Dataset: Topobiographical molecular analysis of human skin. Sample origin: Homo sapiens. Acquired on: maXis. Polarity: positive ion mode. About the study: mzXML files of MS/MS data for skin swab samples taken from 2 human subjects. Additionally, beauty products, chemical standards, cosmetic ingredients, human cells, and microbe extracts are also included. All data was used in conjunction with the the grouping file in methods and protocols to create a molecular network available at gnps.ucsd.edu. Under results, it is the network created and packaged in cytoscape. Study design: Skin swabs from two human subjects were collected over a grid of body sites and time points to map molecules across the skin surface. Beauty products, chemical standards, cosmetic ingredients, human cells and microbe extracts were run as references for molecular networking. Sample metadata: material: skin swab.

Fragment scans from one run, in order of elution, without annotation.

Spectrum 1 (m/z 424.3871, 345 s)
mass  Abundance
95.085  0.676
103.056  0.568
111.116  0.541
125.094  0.649
147.115  0.541
175.153  0.649
185.048  0.541
189.119  0.568
196.125  0.568
207.178  0.568
227.073  0.595
269.153  0.730
292.208  0.703
311.020  0.649
346.161  0.568
363.231  0.622
365.142  1.000
374.941  0.784
377.270  0.649
388.276  0.730
407.046  0.649
419.168  0.568

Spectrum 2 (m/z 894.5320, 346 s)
mass  Abundance
93.072  0.400
117.067  0.472
119.084  0.372
143.085  0.557
145.101  0.772
181.101  0.443
185.139  0.543
208.131  0.443
211.155  0.429
261.147  0.372
337.090  0.400
406.456  0.372
450.118  0.443
517.283  1.000
539.244  0.386
577.295  0.557
637.324  0.514
659.310  0.386
757.318  0.400
817.389  0.629
818.388  0.643
832.064  0.414

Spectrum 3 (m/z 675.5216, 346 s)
mass  Abundance
105.032  0.122
149.062  0.098
163.072  0.117
175.112  0.066
201.126  0.069
204.095  0.066
231.120  0.064
276.135  0.069
279.197  0.064
303.174  0.085
312.751  0.064
335.029  0.064
337.103  0.647
338.102  0.111
343.155  0.111
365.135  1.000
366.135  0.111
441.241  0.072
445.247  0.072
451.330  0.072
470.323  0.074
661.360  0.072

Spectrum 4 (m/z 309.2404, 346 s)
mass  Abundance
109.031  0.106
109.104  0.099
117.072  0.085
123.081  0.106
153.091  0.201
165.090  0.194
165.118  0.092
171.099  0.081
177.129  0.081
193.122  0.120
200.985  0.088
205.156  0.120
223.091  0.117
232.076  0.081
245.183  0.156
246.196  0.117
263.200  0.201
264.204  0.085
275.198  0.088
291.195  1.000
292.196  0.265
307.096  0.219

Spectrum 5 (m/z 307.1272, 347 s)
mass  Abundance
105.032  0.179
105.068  0.073
107.083  0.076
123.114  0.070
125.098  0.078
135.078  0.104
139.108  0.070
151.109  0.073
153.090  0.244
163.075  0.904
164.077  0.148
165.091  0.286
173.099  0.070
179.112  0.112
242.067  0.070
245.192  0.238
264.203  0.092
272.077  0.070
279.170  0.073
289.177  0.090
291.196  1.000
292.199  0.235

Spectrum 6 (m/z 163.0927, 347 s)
mass  Abundance
95.091  0.048
97.940  0.056
105.033  1.000
106.038  0.122
107.069  0.063
117.040  0.069
119.084  0.051
159.046  0.066

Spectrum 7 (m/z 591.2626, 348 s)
mass  Abundance
106.034  0.060
106.073  0.057
113.057  0.062
123.041  0.065
151.066  0.057
221.138  0.062
253.094  0.068
275.131  0.065
305.211  0.060
307.093  1.000
308.095  0.193
317.212  0.117
337.108  0.083
366.690  0.065
374.710  0.060
425.091  0.060
425.243  0.090
435.658  0.080
457.219  0.060
492.276  0.065
567.264  0.060
588.367  0.068

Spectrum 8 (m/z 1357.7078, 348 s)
mass  Abundance
105.071  0.322
496.290  0.217
555.313  0.224
615.332  0.392
615.398  0.287
675.373  0.196
677.346  0.217
853.308  0.196
937.397  0.308
998.447  0.371
1117.499  0.217
1119.504  0.210
1177.502  0.371
1178.507  0.462
1237.512  1.000
1237.755  0.210
1238.531  0.895
1239.542  0.196
1271.531  0.259
1297.541  0.923
1298.549  0.552
1299.557  0.245

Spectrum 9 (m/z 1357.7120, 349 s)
mass  Abundance
155.089  0.185
197.134  0.179
213.127  0.168
355.189  0.214
795.403  0.179
1057.463  0.254
1058.469  0.220
1117.479  0.220
1118.471  0.214
1119.494  0.237
1177.499  0.492
1178.512  0.428
1179.516  0.202
1237.521  0.989
1238.533  0.492
1239.526  0.312
1240.533  0.191
1297.547  1.000
1298.545  0.572
1299.532  0.208
1299.587  0.237
1353.619  0.191

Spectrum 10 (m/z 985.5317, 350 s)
mass  Abundance
107.046  0.551
117.067  0.464
119.086  0.420
129.071  0.638
166.075  0.420
179.081  0.594
197.133  0.841
199.144  0.493
205.096  0.493
233.134  0.449
235.148  0.580
246.149  0.464
259.151  0.464
304.212  0.449
363.229  0.841
377.193  0.406
505.257  0.478
566.283  0.420
625.298  1.000
664.342  0.435
805.358  0.928
981.483  0.478

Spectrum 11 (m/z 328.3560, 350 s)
mass  Abundance
101.947  0.042
105.034  0.078
111.082  0.043
120.066  0.038
121.071  0.063
128.114  0.054
149.060  0.103
187.145  0.036
216.044  0.042
243.058  0.040
247.245  0.042
261.903  0.047
263.898  0.042
270.074  0.042
280.301  0.040
292.303  0.098
293.218  0.043
309.228  0.042
310.309  1.000
311.129  0.042
311.315  0.250
312.041  0.040

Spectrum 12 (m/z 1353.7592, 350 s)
mass  Abundance
169.094  0.241
195.110  0.291
247.139  0.248
276.148  0.220
295.179  0.234
337.163  0.234
400.239  0.298
435.270  0.262
495.296  0.347
555.316  0.241
675.349  0.390
735.381  0.227
737.376  0.262
1117.485  0.411
1118.473  0.277
1177.512  0.397
1178.505  0.326
1237.535  0.887
1238.521  0.241
1297.551  1.000
1298.541  0.454
1351.602  0.241
